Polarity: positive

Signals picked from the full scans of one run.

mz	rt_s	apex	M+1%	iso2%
223.994	938	4.1e1	-	-
630.594	938	3.2e1	-	-
494.478	938	2.1e1	-	-
688.671	938	2.0e1	-	-
528.554	938	1.5e1	-	-
110.019	938	1.4e1	-	-
186.984	939	3.6e1	-	-
582.588	939	3.4e1	-	-
664.659	939	2.9e1	-	-
245.887	939	2.8e1	-	-
658.621	939	2.0e1	-	-
622.625	939	4.3e1	-	-
927.230	939	2.7e1	-	-
631.592	939	2.2e1	-	-
101.015	939	2.2e1	-	-
642.601	939	2.2e1	-	-
496.483	939	2.0e1	-	-
716.695	939	1.7e1	-	-
679.659	939	1.3e1	-	-
707.666	939	1.0e1	-	-
708.745	939	9.2e0	-	-
520.485	940	3.1e1	-	-
551.529	940	3.1e1	-	-
482.478	940	2.2e1	-	-
715.196	940	2.1e1	-	-
558.506	940	1.8e1	-	-
717.195	940	6.1e0	-	-
146.985	940	3.2e1	-	-
145.959	940	2.7e1	-	-
535.508	940	2.2e1	-	-
705.715	940	1.1e1	-	-
610.625	941	3.6e1	-	-
407.344	941	3.4e1	-	-
609.618	941	3.0e1	-	-
670.621	941	2.2e1	-	-
596.601	941	4.1e1	-	-
593.586	941	2.8e1	-	-
541.569	941	1.6e1	-	-
561.519	941	1.4e1	-	-
519.474	941	1.1e1	-	-
112.119	941	1.0e1	-	-
636.633	942	4.2e1	-	-
662.658	942	3.9e1	42	-
553.553	942	3.5e1	-	-
579.560	942	2.7e1	-	-
549.525	942	2.6e1	-	-
273.173	942	1.5e1	-	-
728.714	942	1.1e1	-	-
594.591	942	4.0e1	-	-
523.512	942	2.9e1	-	-
556.576	942	1.9e1	-	-
480.447	942	1.7e1	-	-
691.665	942	1.3e1	-	-
629.578	942	1.2e1	-	-
574.537	943	3.5e1	-	-
786.523	943	2.9e1	-	-
616.591	943	3.4e1	-	-
842.520	943	3.2e1	-	-
601.552	943	1.7e1	-	-
565.551	944	3.6e1	-	-
602.573	944	3.3e1	-	-
607.602	944	3.1e1	-	-
468.468	944	1.2e1	-	-
526.536	944	3.7e1	-	-
546.505	944	2.3e1	-	-
702.696	944	2.0e1	-	-
483.470	944	1.3e1	-	-
740.708	944	9.1e0	-	-
539.538	945	2.8e1	-	-
567.566	945	3.9e1	-	-
624.640	945	3.7e1	-	-
644.619	945	3.4e1	-	-
635.619	945	2.9e1	-	-
688.675	945	2.6e1	-	-
486.489	945	1.3e1	-	-
156.989	945	1.1e1	-	-
653.569	945	1.1e1	-	-
703.677	945	9.1e0	-	-
692.701	946	2.5e1	-	-
642.595	946	2.2e1	-	-
700.671	946	2.1e1	-	-
115.966	946	2.0e1	-	-
633.610	946	2.0e1	-	-
484.489	946	2.0e1	-	-
548.519	946	3.8e1	-	-
186.985	946	3.1e1	-	-
715.200	946	2.2e1	-	-
100.961	946	9.1e0	-	-
522.500	947	3.4e1	-	-
610.616	947	3.4e1	-	-
140.996	947	3.2e1	-	-
595.592	947	3.1e1	-	-
496.494	947	3.1e1	-	-
617.578	947	2.8e1	-	-
927.246	947	2.6e1	63	-
531.453	947	1.8e1	-	-
165.998	947	1.7e1	-	-
519.470	947	1.3e1	-	-
682.608	947	1.2e1	-	-
683.625	947	9.1e0	-	-
638.662	947	3.4e1	-	-
549.503	947	2.9e1	-	-
572.529	947	2.1e1	-	-
579.572	948	3.0e1	-	-
600.556	948	2.9e1	-	-
397.218	948	2.1e1	-	-
633.608	948	2.0e1	-	-
468.445	948	1.1e1	-	-
485.499	948	1.0e1	-	-
586.527	948	2.8e1	-	-
615.568	948	1.8e1	-	-
601.528	948	1.6e1	-	-
691.695	948	1.5e1	-	-
559.510	948	1.3e1	-	-
157.087	948	9.1e0	-	-
100.013	949	2.3e1	-	-
642.584	949	2.2e1	-	-
103.961	949	2.2e1	-	-
717.712	949	1.6e1	-	-
710.675	949	1.0e1	-	-
512.522	949	4.0e1	-	-
632.616	949	3.9e1	-	-
646.624	949	3.6e1	53	-
623.613	949	3.2e1	-	-
614.551	949	2.6e1	-	-
136.022	949	1.5e1	-	-
105.958	949	1.2e1	-	-
456.466	949	1.1e1	-	-
114.022	949	9.7e0	-	-
146.987	950	3.4e1	-	-
549.523	950	2.7e1	-	-
182.195	950	2.6e1	-	-
668.616	950	1.7e1	-	-
611.645	950	1.6e1	-	-
543.432	950	9.1e0	-	-
648.644	950	4.1e1	-	-
624.650	950	3.5e1	-	-
537.524	950	2.7e1	-	-
658.623	950	2.1e1	-	-
165.990	950	1.6e1	-	-
638.650	951	3.7e1	-	-
609.616	951	3.6e1	-	-
145.960	951	2.4e1	-	-
584.608	951	2.0e1	-	-
563.525	951	3.3e1	-	-
586.544	951	3.0e1	-	-
684.631	951	2.0e1	-	-
557.476	951	7.1e0	-	-
676.668	952	3.1e1	-	-
551.533	952	3.0e1	-	-
619.605	952	3.0e1	-	-
100.014	952	2.4e1	-	-
657.602	952	1.6e1	-	-
721.752	952	1.0e1	-	-
182.969	952	4.1e1	-	-
141.962	952	3.7e1	-	-
595.601	952	3.1e1	-	-
506.468	952	1.6e1	-	-
574.537	953	3.9e1	-	-
616.571	953	3.5e1	-	-
570.588	953	3.0e1	-	-
674.640	953	3.0e1	-	-
535.508	953	2.3e1	-	-
549.512	953	2.2e1	-	-
683.634	953	1.4e1	-	-
664.662	953	3.3e1	-	-
170.102	953	1.4e1	-	-
680.721	953	1.4e1	-	-
497.494	953	1.0e1	-	-
632.604	954	4.2e1	-	-
676.681	954	3.9e1	-	-
646.614	954	3.8e1	-	-
572.523	954	2.8e1	-	-
629.586	954	1.8e1	-	-
732.747	954	1.1e1	-	-
228.201	954	1.0e1	-	-
752.694	954	7.1e0	-	-
510.499	954	3.8e1	-	-
631.597	954	2.8e1	-	-
686.633	954	2.0e1	-	-
713.662	954	1.1e1	-	-
465.414	954	8.1e0	-	-
540.547	955	3.9e1	-	-
584.620	955	2.5e1	-	-
523.508	955	2.1e1	-	-
640.675	955	1.9e1	-	-
453.784	955	1.5e1	-	-
526.536	955	3.5e1	-	-
528.549	955	2.0e1	-	-
640.577	955	1.6e1	-	-
142.996	955	1.5e1	-	-
114.018	955	1.4e1	-	-
591.562	956	3.4e1	-	-
623.627	956	3.0e1	-	-
145.966	956	3.0e1	-	-
102.131	956	2.7e1	-	-
928.230	956	1.5e1	-	-
729.713	956	1.3e1	-	-
581.580	956	3.8e1	-	-
182.963	956	3.4e1	-	-
